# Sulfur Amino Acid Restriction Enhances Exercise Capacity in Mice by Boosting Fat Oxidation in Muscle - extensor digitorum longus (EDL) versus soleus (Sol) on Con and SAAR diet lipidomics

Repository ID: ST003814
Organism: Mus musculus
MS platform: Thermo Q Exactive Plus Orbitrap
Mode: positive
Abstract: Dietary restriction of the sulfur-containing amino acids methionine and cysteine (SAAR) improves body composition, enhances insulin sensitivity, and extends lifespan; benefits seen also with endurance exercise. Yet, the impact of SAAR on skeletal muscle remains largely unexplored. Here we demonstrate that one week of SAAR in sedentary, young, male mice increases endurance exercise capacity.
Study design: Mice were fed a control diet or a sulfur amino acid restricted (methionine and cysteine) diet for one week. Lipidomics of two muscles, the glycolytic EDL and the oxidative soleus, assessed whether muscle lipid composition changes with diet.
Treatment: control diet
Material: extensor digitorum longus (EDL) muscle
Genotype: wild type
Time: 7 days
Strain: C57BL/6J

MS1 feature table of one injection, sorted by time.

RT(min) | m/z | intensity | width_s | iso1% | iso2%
13.22 | 858.764 | 2.0e5 | 10 | 59 | -
13.22 | 685.049 | 2.0e5 | 8 | 44 | -
13.24 | 723.579 | 6.2e5 | 11 | 60 | -
13.24 | 781.691 | 6.0e5 | 12 | 59 | 16
13.24 | 830.732 | 4.2e5 | 14 | 64 | 21
13.24 | 744.493 | 3.3e5 | 10 | 38 | -
13.24 | 816.716 | 2.5e5 | 14 | 65 | -
13.24 | 448.349 | 2.4e5 | 19 | - | -
13.24 | 705.934 | 2.0e5 | 8 | - | -
13.26 | 867.584 | 9.6e5 | 10 | 49 | 17
13.26 | 553.389 | 9.1e5 | 11 | 30 | -
13.26 | 604.496 | 4.8e5 | 10 | 32 | -
13.26 | 411.382 | 3.5e5 | 11 | 35 | -
13.26 | 576.465 | 3.3e5 | 10 | 23 | -
13.26 | 383.351 | 3.2e5 | 8 | - | -
13.26 | 774.506 | 3.2e5 | 10 | 33 | -
13.26 | 491.481 | 2.4e5 | 10 | - | -
13.26 | 632.528 | 2.2e5 | 10 | 58 | -
13.26 | 894.599 | 2.1e5 | 11 | 56 | -
13.29 | 630.511 | 9.6e5 | 10 | 36 | -
13.29 | 618.511 | 6.1e5 | 11 | 44 | -
13.29 | 850.557 | 4.0e5 | 12 | 48 | -
13.29 | 707.139 | 2.5e5 | 10 | 42 | -
13.29 | 783.671 | 2.4e5 | 15 | - | -
13.29 | 794.508 | 2.3e5 | 11 | - | -
13.31 | 900.550 | 4.1e5 | 8 | 56 | -
13.31 | 814.557 | 2.2e5 | 14 | 40 | -
13.31 | 834.599 | 2.0e5 | 7 | - | -
13.31 | 705.943 | 1.8e5 | 7 | - | -
13.33 | 814.534 | 1.2e6 | 10 | 69 | -
13.33 | 679.448 | 1.2e6 | 10 | 44 | 9
13.33 | 784.487 | 1.1e6 | 8 | 44 | -
13.33 | 609.591 | 3.9e5 | 8 | 30 | -
13.36 | 766.535 | 5.6e5 | 11 | 68 | -
13.38 | 876.549 | 5.1e5 | 8 | 63 | -
13.38 | 790.536 | 4.2e5 | 11 | - | -
13.38 | 888.621 | 4.0e5 | 11 | 44 | -
13.38 | 381.335 | 2.6e5 | 8 | - | -
13.38 | 621.486 | 2.1e5 | 8 | - | -
13.38 | 751.572 | 2.0e5 | 8 | 48 | -
13.40 | 738.505 | 1.4e6 | 11 | 45 | 15
13.40 | 714.506 | 1.1e6 | 17 | 52 | 11
13.40 | 868.525 | 3.7e5 | 11 | 60 | -
13.40 | 829.803 | 3.3e5 | 11 | 52 | -
13.40 | 831.323 | 2.2e5 | 11 | - | -
13.40 | 764.556 | 1.9e5 | 17 | 61 | -
13.43 | 519.513 | 4.4e5 | 10 | 52 | -
13.43 | 831.335 | 3.8e5 | 11 | 53 | -
13.43 | 947.684 | 2.0e5 | 10 | - | -
13.45 | 608.597 | 4.2e5 | 17 | 31 | -
13.47 | 524.372 | 3.8e5 | 11 | 38 | -
13.50 | 447.346 | 7.9e5 | 19 | - | -
13.50 | 491.409 | 7.6e5 | 10 | 31 | -
13.50 | 412.318 | 3.7e5 | 14 | - | -
13.50 | 416.388 | 3.4e5 | 11 | 37 | -
13.50 | 793.051 | 2.6e5 | 10 | - | -
13.50 | 591.570 | 2.4e5 | 13 | - | -
13.50 | 564.428 | 2.1e5 | 15 | - | -
13.50 | 368.351 | 1.8e5 | 10 | - | -
13.52 | 538.555 | 1.8e6 | 10 | 40 | 6
13.52 | 521.528 | 1.3e6 | 11 | 42 | 9
13.52 | 647.421 | 1.2e6 | 10 | 37 | 10
13.52 | 489.441 | 6.9e5 | 10 | 30 | -
13.52 | 664.489 | 4.4e5 | 10 | 33 | -
13.54 | 733.184 | 7.0e5 | 13 | 30 | -
13.54 | 790.557 | 7.0e5 | 14 | 42 | -
13.54 | 731.917 | 6.3e5 | 13 | 44 | -
13.54 | 445.367 | 5.1e5 | 19 | 42 | -
13.54 | 743.541 | 4.7e5 | 8 | 86 | -
13.54 | 790.606 | 4.5e5 | 14 | 46 | -
13.54 | 734.187 | 3.0e5 | 13 | - | -
13.57 | 849.668 | 3.7e5 | 15 | 66 | -
13.57 | 649.401 | 3.3e5 | 10 | 46 | -
13.57 | 732.915 | 2.3e5 | 10 | - | -
13.57 | 463.425 | 2.1e5 | 10 | - | -
13.57 | 700.570 | 2.1e5 | 8 | - | -
13.59 | 770.509 | 7.6e5 | 14 | 51 | -
13.59 | 840.549 | 7.3e5 | 10 | 54 | -
13.59 | 731.928 | 4.8e5 | 13 | - | -
13.59 | 733.194 | 4.7e5 | 11 | 45 | -
13.59 | 902.565 | 3.2e5 | 10 | 73 | -
13.59 | 858.502 | 2.7e5 | 8 | 46 | -
13.59 | 755.036 | 2.2e5 | 13 | - | -
13.59 | 478.388 | 1.9e5 | 11 | - | -
13.61 | 750.505 | 1.2e6 | 10 | 47 | 13
13.64 | 699.639 | 9.3e5 | 8 | 27 | -
13.64 | 816.551 | 4.8e5 | 10 | - | -
13.64 | 720.497 | 4.4e5 | 10 | 47 | -
13.64 | 786.745 | 4.2e5 | 15 | - | -
13.64 | 747.679 | 3.8e5 | 11 | - | -
13.64 | 553.389 | 3.1e5 | 8 | - | -
13.64 | 642.317 | 3.0e5 | 8 | - | -
13.64 | 776.714 | 2.7e5 | 10 | 33 | -
13.64 | 437.435 | 2.3e5 | 10 | - | -
13.64 | 834.503 | 2.2e5 | 6 | 49 | -
13.64 | 756.695 | 2.2e5 | 13 | 69 | -
13.66 | 822.599 | 1.3e6 | 7 | 49 | 16
13.66 | 649.302 | 7.6e5 | 8 | 23 | -
13.66 | 654.258 | 7.5e5 | 7 | 34 | -
13.66 | 490.388 | 5.2e5 | 11 | 48 | -
